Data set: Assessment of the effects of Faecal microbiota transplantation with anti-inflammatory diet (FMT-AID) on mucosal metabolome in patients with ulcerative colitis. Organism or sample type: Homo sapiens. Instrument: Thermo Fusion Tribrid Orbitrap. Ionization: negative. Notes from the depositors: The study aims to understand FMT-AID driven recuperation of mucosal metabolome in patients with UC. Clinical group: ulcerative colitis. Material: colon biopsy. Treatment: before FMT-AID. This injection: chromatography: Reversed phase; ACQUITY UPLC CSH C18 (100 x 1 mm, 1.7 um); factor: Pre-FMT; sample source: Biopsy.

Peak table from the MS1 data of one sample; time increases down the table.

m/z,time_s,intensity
318.997,77,1.8e4
199.810,77,1.4e4
297.919,77,1.3e4
419.864,77,1.2e4
224.843,77,1.1e4
221.835,79,8.7e4
216.899,79,3.2e4
206.870,79,2.8e4
359.880,79,1.8e4
290.945,79,1.5e4
211.894,79,1.2e4
176.837,79,1.1e4
207.068,79,8.8e3
225.829,79,8.4e3
222.842,79,7.7e3
223.832,81,5.1e4
261.805,81,3.5e4
268.870,81,2.2e4
274.887,81,2.0e4
136.918,81,1.6e4
156.866,81,1.6e4
288.987,81,1.6e4
330.871,81,1.3e4
89.026,81,1.3e4
283.835,81,1.0e4
254.902,81,1.0e4
298.018,81,9.6e3
159.939,81,8.5e3
156.925,83,9.3e4
198.918,83,4.3e4
252.905,83,3.0e4
336.888,83,1.8e4
96.972,83,1.6e4
151.874,83,1.3e4
161.914,83,1.2e4
218.896,83,1.2e4
188.866,83,1.1e4
233.860,83,1.0e4
430.923,83,9.6e3
314.896,83,9.6e3
139.980,83,9.2e3
372.994,83,8.0e3
295.736,83,8.0e3
208.018,83,7.7e3
231.863,84,3.2e4
96.971,84,2.9e4
216.919,84,2.1e4
300.026,84,1.4e4
467.045,84,1.0e4
492.924,84,9.7e3
369.044,84,8.9e3
164.957,86,5.1e4
259.031,86,3.7e4
241.892,86,2.1e4
436.940,86,2.0e4
287.052,86,2.0e4
226.928,86,1.5e4
296.978,86,1.3e4
181.947,86,1.2e4
152.986,86,1.2e4
408.992,86,1.2e4
440.952,86,1.1e4
385.885,86,1.1e4
278.899,86,9.9e3
322.018,86,8.3e3
259.015,88,4.8e4
275.890,88,1.4e4
378.952,88,1.2e4
259.072,88,1.2e4
214.884,88,1.1e4
378.972,88,9.1e3
272.018,88,7.4e3
146.983,90,7.5e4
258.978,90,2.8e4
347.911,90,2.6e4
208.983,90,2.6e4
223.918,90,2.3e4
434.071,90,2.2e4
259.033,90,1.7e4
179.842,90,1.4e4
273.966,90,1.2e4
294.000,90,9.4e3
349.908,90,9.1e3
332.021,90,8.6e3
199.001,91,7.2e4
327.010,91,5.9e4
157.012,91,3.7e4
208.954,91,3.0e4
217.883,91,2.3e4
148.980,91,2.3e4
224.827,91,2.1e4
218.982,91,1.9e4
233.947,91,1.9e4
357.940,91,1.8e4
286.971,91,1.8e4
114.020,91,1.7e4
407.060,91,1.6e4
187.874,91,1.5e4
346.992,91,1.4e4
582.075,91,1.1e4
337.056,93,5.6e4
90.994,93,2.8e4
197.778,93,2.5e4
166.018,93,1.5e4
613.141,93,1.5e4
91.014,93,1.2e4
231.881,93,8.2e3
166.975,95,3.0e4
232.000,95,2.3e4
195.781,95,2.1e4
222.830,95,1.9e4
204.989,95,1.6e4
199.774,95,1.2e4
148.962,95,1.2e4
261.073,95,1.1e4
176.884,95,8.9e3
225.897,97,9.1e4
138.933,97,5.1e4
197.902,97,4.4e4
197.803,97,3.3e4
127.870,97,2.8e4
119.947,97,2.6e4
164.839,97,2.2e4
179.842,97,2.0e4
226.950,97,1.7e4
275.880,97,1.6e4
325.045,97,1.5e4
229.874,97,1.4e4
224.850,97,1.3e4
188.908,97,1.3e4
241.794,97,1.2e4
374.940,97,1.1e4
159.860,97,1.1e4
380.003,97,1.1e4
200.904,97,1.1e4
181.917,97,9.7e3
404.015,97,8.9e3
242.944,97,8.7e3
172.871,97,6.5e3
102.957,99,9.7e4
439.684,99,6.5e4
197.812,99,3.7e4
197.813,99,3.4e4
265.851,99,3.4e4
104.954,99,3.3e4
195.815,99,3.0e4
311.038,99,2.9e4
227.895,99,2.8e4
91.013,99,2.8e4
140.930,99,1.7e4
195.818,99,1.6e4
197.815,99,1.6e4
199.900,99,1.5e4
469.713,99,1.3e4
232.915,99,1.3e4
126.905,99,1.3e4
150.023,99,1.3e4
297.733,99,1.1e4
197.817,99,9.7e3
156.991,99,8.8e3
170.945,99,8.7e3
128.881,99,8.4e3
441.682,100,6.9e4
203.799,100,4.7e4
443.679,100,4.5e4
125.873,100,4.4e4
197.839,100,2.8e4
168.944,100,2.7e4
219.845,100,2.7e4
203.844,100,2.6e4
195.841,100,2.3e4
267.848,100,2.2e4
221.843,100,1.9e4
445.676,100,1.8e4
297.000,100,1.7e4
152.884,100,1.7e4
222.886,100,1.5e4
347.059,100,1.4e4
467.716,100,1.3e4
199.874,100,1.3e4
219.863,100,1.2e4
158.847,100,1.1e4
471.710,100,9.8e3
80.983,100,8.4e3
178.879,100,8.1e3
125.024,100,7.6e3
166.835,100,7.3e3
166.051,100,6.9e3
217.866,102,7.7e4
156.896,102,7.4e4
294.029,102,5.1e4
437.688,102,2.8e4
174.887,102,2.7e4
154.919,102,2.5e4
162.842,102,2.4e4
164.839,102,2.3e4
316.707,102,2.2e4
187.874,102,2.1e4
96.922,102,2.0e4
144.870,102,1.8e4
266.947,102,1.7e4
189.871,102,1.7e4
314.710,102,1.5e4
318.704,102,1.4e4
158.893,102,1.4e4
264.998,102,1.2e4
264.989,102,1.2e4
217.083,102,1.1e4
262.765,102,1.1e4
224.883,102,1.0e4
146.962,102,9.4e3
170.941,102,9.3e3
190.875,102,7.7e3
196.885,102,7.5e3
168.949,102,6.8e3
196.811,104,9.8e4
197.804,104,3.2e4
177.845,104,3.0e4
195.817,104,3.0e4
224.980,104,3.0e4
197.778,104,2.6e4
179.842,104,2.2e4
135.902,104,2.1e4
195.782,104,2.0e4
146.867,104,1.7e4
199.801,104,1.5e4
277.770,104,1.4e4
170.871,104,1.3e4
290.929,104,1.2e4
260.767,104,1.1e4
292.926,104,9.8e3
254.981,104,9.4e3
198.025,104,9.3e3
166.924,106,4.3e4
195.806,106,2.7e4
150.887,106,1.8e4
199.811,106,1.7e4
128.049,106,1.6e4
133.050,106,1.1e4
156.916,106,9.0e3
196.984,106,8.7e3
180.860,106,7.3e3
145.087,106,7.2e3
317.882,107,3.8e4
286.925,107,3.6e4
288.923,107,3.3e4
270.960,107,2.2e4
351.862,107,1.9e4
353.859,107,1.6e4
277.913,107,1.2e4
264.944,107,1.2e4
256.094,107,9.2e3
290.920,107,9.0e3
293.982,107,7.4e3
173.005,109,7.0e4
315.885,109,5.9e4
163.847,109,3.5e4
250.976,109,3.3e4
136.028,109,2.5e4
181.037,109,2.2e4
192.990,109,2.0e4
250.949,109,1.9e4
237.936,109,1.9e4
92.025,109,1.8e4
122.894,109,1.5e4
190.991,109,1.5e4
240.028,109,1.4e4
252.946,109,1.3e4
264.137,109,1.3e4
239.933,109,1.1e4
247.965,111,6.6e4
128.051,111,6.5e4
161.850,111,3.3e4
235.918,111,2.0e4
243.953,111,2.0e4
203.019,111,1.8e4
179.842,111,1.6e4
405.029,111,1.6e4
279.767,111,1.6e4
211.831,111,1.5e4
326.065,111,1.2e4
219.857,111,1.2e4
128.025,111,1.1e4
128.029,111,1.0e4
128.019,113,5.1e4
225.846,113,4.6e4
220.855,113,3.7e4
249.962,113,2.0e4
310.979,113,2.0e4
331.002,113,1.8e4
310.969,113,1.6e4
181.837,113,1.6e4
315.952,113,1.2e4
261.813,113,8.5e3
234.984,113,7.9e3
218.817,115,1.0e5
220.814,115,1.0e5
128.038,115,9.7e4
259.816,115,7.5e4
286.882,115,3.8e4
262.929,115,3.1e4
222.811,115,3.0e4
294.868,115,2.0e4
128.040,115,1.9e4
184.955,115,1.7e4
268.059,115,1.6e4
256.822,115,1.4e4
253.827,115,1.3e4
342.044,116,8.8e4
252.900,116,7.6e4
247.994,116,6.3e4
372.974,116,4.9e4
254.897,116,4.5e4
302.066,116,3.0e4
348.888,116,3.0e4
311.883,116,3.0e4
348.018,116,2.9e4
210.017,116,2.8e4
394.956,116,2.4e4
337.019,116,2.3e4
435.958,116,2.2e4
290.945,116,2.1e4
358.009,116,2.0e4
191.015,116,2.0e4
424.068,116,1.5e4
258.819,116,1.3e4
298.906,116,1.3e4
253.982,116,1.2e4
409.018,116,1.1e4
441.084,116,1.1e4
264.926,116,1.0e4
300.903,116,9.2e3
191.026,116,8.5e3
457.940,116,8.4e3
309.955,116,7.7e3
227.961,118,9.6e4
128.051,118,8.1e4
128.020,118,7.7e4
272.958,118,5.8e4
247.985,118,4.9e4
136.034,118,4.9e4
246.935,118,4.1e4
213.013,118,3.6e4
173.009,118,3.5e4
358.047,118,3.2e4
267.953,118,2.8e4
350.885,118,2.4e4
347.047,118,2.1e4
278.829,118,1.6e4
364.027,118,1.5e4
315.050,118,1.3e4
304.063,118,1.2e4
312.912,118,1.1e4
395.132,118,1.1e4
263.853,118,1.0e4
350.063,118,9.6e3
286.056,118,8.9e3
375.026,120,7.9e4
217.016,120,4.2e4
128.039,120,3.6e4
191.015,120,2.5e4
322.940,120,1.7e4
248.932,120,1.6e4
126.020,120,1.2e4
234.060,120,1.2e4
228.961,120,1.1e4
140.994,120,8.8e3
443.013,120,8.3e3
275.997,120,7.3e3
228.968,120,6.5e3
214.988,122,7.5e4
244.046,122,5.8e4
128.032,122,5.4e4
145.014,122,3.0e4
91.001,122,2.8e4
216.985,122,2.8e4
287.942,122,2.5e4
308.054,122,2.4e4
128.022,122,2.4e4
268.044,122,1.3e4
341.908,122,1.2e4
165.040,122,9.0e3
274.984,122,6.3e3
128.051,123,4.9e4
128.039,123,4.0e4
264.010,123,3.2e4
274.972,123,3.0e4
325.981,123,3.0e4
261.942,123,2.4e4
213.002,123,2.4e4
199.941,123,1.8e4
425.005,123,1.5e4
404.131,123,1.1e4
78.919,123,9.7e3
309.965,123,8.5e3
229.961,123,8.0e3
284.026,123,6.2e3
357.924,125,3.1e4
271.057,125,2.0e4
203.946,125,1.8e4
